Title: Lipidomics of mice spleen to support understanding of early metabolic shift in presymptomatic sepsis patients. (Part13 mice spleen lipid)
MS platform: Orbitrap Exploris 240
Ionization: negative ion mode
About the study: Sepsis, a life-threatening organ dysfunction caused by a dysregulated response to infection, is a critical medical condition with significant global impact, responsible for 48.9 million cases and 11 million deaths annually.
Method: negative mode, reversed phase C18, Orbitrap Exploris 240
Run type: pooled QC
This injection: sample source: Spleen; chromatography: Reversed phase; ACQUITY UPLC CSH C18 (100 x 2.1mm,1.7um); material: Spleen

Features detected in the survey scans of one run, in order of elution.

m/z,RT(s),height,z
929.018,360,3.2e5,-
895.008,360,3.2e5,1
810.131,360,6.9e5,-
930.013,360,3.7e5,1
826.061,360,3.4e5,1
831.112,361,6.3e5,-
905.977,361,5.6e5,1
905.113,361,4.9e5,-
800.544,362,1.7e6,1
866.008,362,6.1e5,1
832.111,362,5.5e5,-
892.011,362,4.8e5,-
894.009,362,4.2e5,-
928.015,362,3.7e5,-
834.109,362,3.4e5,1
957.121,362,7.5e5,1
1069.097,363,4.0e5,1
1079.984,363,3.3e5,1
1088.015,364,4.5e5,1
854.042,364,3.1e6,1
864.069,364,2.4e6,1
846.011,364,1.3e6,1
874.100,364,9.8e5,1
844.015,364,9.5e5,1
817.146,364,7.3e5,1
849.008,364,3.1e5,-
746.169,365,2.8e6,-
720.150,366,2.8e6,-
747.169,366,2.2e6,-
748.169,366,1.7e6,1
773.206,366,1.5e6,1
667.140,366,4.6e5,-
828.562,366,3.8e5,-
976.134,367,2.7e6,1
786.508,367,2.0e6,1
713.145,367,1.2e6,-
669.119,367,6.1e5,1
447.064,367,3.4e5,-
639.126,368,1.2e6,-
715.145,368,7.6e5,-
567.087,368,6.8e5,-
981.075,368,5.5e5,-
825.550,368,4.5e5,-
867.137,368,4.1e5,-
653.088,369,4.3e5,-
951.177,370,2.5e6,1
961.072,370,1.6e6,-
994.046,370,1.5e6,-
931.134,370,1.2e6,-
996.045,370,9.5e5,-
921.102,370,7.2e5,-
227.495,370,7.1e5,-
298.046,370,3.2e6,-
655.158,370,1.3e6,1
203.074,370,1.3e6,-
932.134,370,1.2e6,1
911.195,370,1.1e6,1
219.307,370,9.3e5,-
581.140,370,9.0e5,-
317.072,370,8.4e5,-
201.071,370,7.3e5,-
219.807,370,6.8e5,-
1016.083,370,6.2e5,-
875.143,370,5.5e5,-
879.327,371,2.1e6,-
299.044,371,1.9e6,-
902.216,371,1.5e6,-
880.102,371,1.2e6,-
945.202,371,1.1e6,1
243.053,371,1.1e6,-
242.944,371,9.3e5,-
992.049,371,8.7e5,1
219.558,371,8.5e5,-
227.492,371,7.6e5,-
219.301,371,7.1e5,-
288.937,371,5.6e5,-
907.210,372,1.2e6,-
995.049,372,1.1e6,-
857.205,372,9.1e5,-
440.888,372,6.0e5,-
220.057,372,4.3e5,-
803.198,372,1.1e6,1
657.157,372,7.4e5,-
863.163,374,1.7e6,1
979.133,374,7.3e5,-
929.133,374,4.0e5,-
311.168,375,3.7e5,-
960.071,375,2.8e6,-
823.549,376,8.5e5,-
667.141,376,5.6e5,1
248.900,377,3.1e5,-
742.154,377,5.3e5,-
768.188,377,5.3e5,-
751.159,378,4.4e5,-
417.071,379,1.1e6,-
389.076,379,7.8e5,-
1422.261,379,7.4e5,-
639.127,379,2.4e6,1
829.095,379,1.5e6,1
755.175,379,1.3e6,1
773.069,379,6.9e5,1
595.182,379,3.9e5,-
685.130,380,5.9e5,-
816.070,380,4.5e5,-
642.126,381,6.1e5,-
1420.261,381,6.0e5,1
899.153,381,3.9e5,-
781.068,381,3.9e5,-
870.046,381,3.5e5,-
773.144,381,3.2e5,-
851.110,381,6.7e5,-
894.548,381,5.9e5,-
775.068,381,5.0e5,-
1424.260,381,4.8e5,-
747.123,381,4.1e5,-
766.093,381,3.4e5,-
822.062,382,1.5e6,-
806.104,382,1.2e6,1
1373.346,382,6.0e5,-
753.540,382,3.6e5,-
804.104,383,2.1e6,-
868.048,383,3.5e5,-
849.112,383,9.1e5,1
929.132,383,7.4e5,1
933.125,384,1.6e6,1
967.174,384,9.7e5,1
877.128,384,9.1e5,-
853.134,384,7.6e5,1
1009.130,384,7.5e5,1
1028.049,384,6.9e5,1
880.156,384,4.1e5,-
957.147,384,3.9e5,1
1018.020,384,3.2e5,-
235.926,384,3.0e5,-
944.019,384,9.4e5,1
881.155,384,4.3e5,1
713.146,385,6.9e5,1
1007.148,385,6.6e5,1
943.023,385,6.3e5,-
1020.018,385,5.0e5,1
952.177,385,3.6e5,-
878.128,386,8.5e5,1
870.184,386,5.2e5,1
993.050,386,3.0e5,-
952.051,386,1.5e6,1
962.076,386,1.3e6,1
1104.067,386,4.5e5,1
1102.068,386,4.0e5,1
1083.147,386,3.3e5,1
1094.036,386,3.2e5,1
256.955,386,3.0e5,-
778.044,387,3.7e5,1
892.085,387,3.5e5,1
210.950,387,3.2e5,-
769.148,388,5.9e5,1
788.073,388,3.6e5,1
873.160,388,3.4e5,1
219.845,388,3.0e5,-
954.048,388,1.6e6,1
942.022,388,7.8e5,-
946.018,388,5.2e5,1
780.041,388,4.6e5,1
979.132,388,4.1e5,-
772.147,390,4.7e5,-
758.173,390,3.9e5,-
826.100,391,5.5e5,-
942.160,391,4.5e5,-
724.144,392,1.8e6,-
762.508,392,1.7e6,1
870.558,392,6.6e5,-
832.043,392,5.1e5,-
775.066,392,1.5e6,-
841.073,392,7.2e5,-
842.147,392,6.5e5,-
833.042,392,6.0e5,-
896.084,392,5.2e5,-
823.063,393,2.3e6,-
756.174,393,1.7e6,-
869.049,393,7.5e5,2
567.089,394,3.1e6,1
611.131,394,2.9e6,1
594.042,394,2.4e6,-
751.158,394,2.2e6,-
773.534,394,1.8e6,1
757.173,394,1.7e6,-
683.095,394,1.4e6,-
771.145,394,8.3e5,-
750.165,394,7.9e5,-
768.134,394,7.6e5,-
729.220,394,7.2e5,-
311.168,394,6.0e5,-
766.096,394,5.9e5,-
754.177,394,5.3e5,-
684.141,394,1.7e6,-
595.039,394,1.7e6,-
684.097,394,1.1e6,-
878.077,394,8.1e5,-
227.491,394,7.8e5,-
831.046,394,7.7e5,-
806.040,394,6.6e5,-
767.132,394,6.3e5,-
815.032,394,5.5e5,-
752.160,395,1.8e6,1
1420.264,395,1.3e6,-
201.071,395,9.2e5,-
461.115,395,9.1e5,-
227.495,395,7.2e5,-
773.144,395,6.3e5,-
372.901,395,4.2e5,-
755.174,396,2.6e6,-
1421.263,396,2.0e6,1
203.074,396,1.4e6,-
524.081,396,1.3e6,-
868.047,396,9.1e5,-
870.045,396,8.7e5,-
776.068,396,8.2e5,-
768.188,396,6.9e5,-
781.069,396,5.9e5,-
831.091,396,2.5e6,1
740.546,396,2.0e6,1
816.072,396,1.3e6,1
824.060,396,1.2e6,-
783.100,396,8.9e5,-
826.101,396,8.6e5,1
725.145,396,8.5e5,-
879.076,396,6.9e5,-
773.069,397,1.9e6,1
749.167,397,1.7e6,-
849.111,398,1.6e6,1
876.145,398,7.2e5,-
1030.048,398,5.1e5,-
821.115,399,5.6e5,1
1028.049,399,5.3e5,-
743.138,399,6.5e5,-
590.197,399,4.3e5,-
592.194,399,4.2e5,-
207.837,400,4.2e5,-
868.188,401,3.5e5,-
339.200,401,3.3e5,-
550.183,401,2.4e6,1
242.943,401,6.5e5,-
571.192,401,3.9e5,-
556.217,402,3.2e6,1
953.122,402,2.3e6,1
600.224,402,1.2e6,1
569.195,402,6.9e5,-
215.868,402,6.9e5,-
239.949,402,5.6e5,-
217.865,402,5.5e5,-
225.897,402,5.4e5,-
421.226,402,4.9e5,1
544.193,402,4.7e5,-
1071.114,402,4.1e5,-
440.889,402,3.6e5,-
599.229,402,3.6e5,-
531.350,402,3.6e5,1
560.213,402,3.4e5,1
229.920,402,3.3e5,-
205.840,402,3.3e5,-
877.125,403,1.9e6,1
591.329,403,1.5e6,1
967.174,403,1.3e6,1
547.322,403,1.0e6,1
221.025,403,9.5e5,-
371.066,403,8.3e5,1
610.253,403,5.5e5,1
241.056,403,4.5e5,-
981.225,403,4.2e5,1
590.333,403,4.1e5,-
869.185,403,3.8e5,1
288.936,403,3.3e5,-
225.025,403,3.0e5,-
313.078,403,3.1e6,1
240.058,403,5.8e5,-
387.097,403,5.7e5,1
867.188,403,3.8e5,-
1043.171,403,3.5e5,-
445.085,403,3.4e5,1
745.137,403,3.1e5,-
297.047,404,1.0e6,1
1095.218,405,6.6e5,1
224.027,405,3.4e5,-
828.094,405,2.4e6,1
878.215,405,2.3e6,-
1080.143,405,6.0e5,1
1070.113,405,5.0e5,-
1072.113,405,4.0e5,1
231.932,405,3.0e5,-
976.131,406,2.5e6,1
249.978,406,1.7e6,-
235.926,406,1.5e6,-
966.103,406,1.4e6,-
969.101,406,9.2e5,1
205.988,406,3.3e5,-
883.539,407,3.9e5,1
815.553,407,1.2e6,1
877.524,407,7.4e5,1
933.127,408,2.1e6,1
820.065,408,5.7e5,-
853.137,408,5.0e5,1
737.537,408,4.1e5,-
945.510,408,4.0e5,1
880.153,408,3.3e5,-
962.079,409,1.7e6,1
799.137,409,7.6e5,1
881.153,409,3.2e5,1
952.050,409,1.2e6,1
942.026,409,3.1e5,1
947.178,410,1.6e6,-
949.177,410,1.1e6,1
909.550,410,6.9e5,1
738.507,411,6.6e5,1
980.518,411,3.3e5,1
918.547,412,5.6e5,1
1038.078,413,2.0e6,1
967.103,413,1.1e6,-
875.145,413,7.3e5,-
931.130,413,2.4e6,1
929.132,413,2.1e6,1
948.179,413,1.2e6,-
801.129,413,8.3e5,1
1036.097,413,4.6e5,1
983.050,413,4.4e5,1
956.151,414,1.7e6,1
770.513,414,8.8e5,1
959.072,414,6.8e5,1
1028.050,414,2.8e6,1
1018.021,415,1.2e6,1
1145.090,415,3.3e5,-
1020.018,416,1.5e6,1
1146.091,416,3.8e5,1
750.529,417,2.8e6,1
958.072,417,9.2e5,-
956.072,417,7.3e5,-
205.840,418,3.1e5,-
1102.067,420,6.9e5,1
1026.067,420,5.8e5,1
1094.037,420,3.7e5,1
873.158,421,3.5e5,-
810.528,421,3.0e5,1
207.837,421,3.0e5,-
1083.151,422,6.4e5,1
782.637,422,1.4e6,1
1104.066,422,7.8e5,1
957.074,422,6.0e5,-
880.121,422,5.6e5,1
1112.096,422,4.4e5,1
967.173,424,9.6e5,1
876.575,424,1.2e6,1
879.124,424,1.1e6,-
219.845,424,6.6e5,-
1081.165,424,5.0e5,1
856.510,425,5.2e5,1
221.842,425,4.5e5,-
918.481,426,4.3e5,1
892.085,426,3.1e5,-
894.088,427,3.2e5,1
836.581,428,4.7e5,1
902.591,428,4.7e5,1
920.162,430,3.4e5,-
901.245,431,4.0e5,1
1000.130,431,3.6e5,-
743.193,431,3.1e5,1
888.059,432,1.7e6,1
815.232,432,1.2e6,1
886.060,432,1.1e6,1
859.198,432,8.6e5,1
930.199,432,4.2e5,1
937.177,432,3.7e5,1
957.101,432,3.3e5,-
916.146,432,2.7e6,1
863.162,432,2.6e6,1
854.139,432,4.3e5,-
855.134,432,4.2e5,1
745.116,432,3.8e5,1
906.502,432,3.5e5,1
921.171,432,3.0e5,-
844.531,433,6.6e5,1
853.135,433,4.0e5,-
948.071,433,3.5e5,1
935.126,433,3.5e5,-
954.050,433,3.3e5,-
727.108,434,1.8e6,1
958.094,434,3.8e5,-
922.170,434,3.5e5,-
931.145,435,5.8e5,1
904.124,435,3.4e5,1
952.052,435,3.3e5,-
946.072,435,3.1e5,1
803.104,436,1.3e6,1
1010.140,436,3.5e5,-
1021.522,436,3.4e5,1
1083.494,437,3.7e5,1
953.536,438,1.4e6,1
976.132,438,8.3e5,-
1015.507,438,7.4e5,1
801.126,438,7.1e5,1
1095.218,439,4.3e5,1
224.027,439,4.1e5,-
999.128,439,3.4e5,-
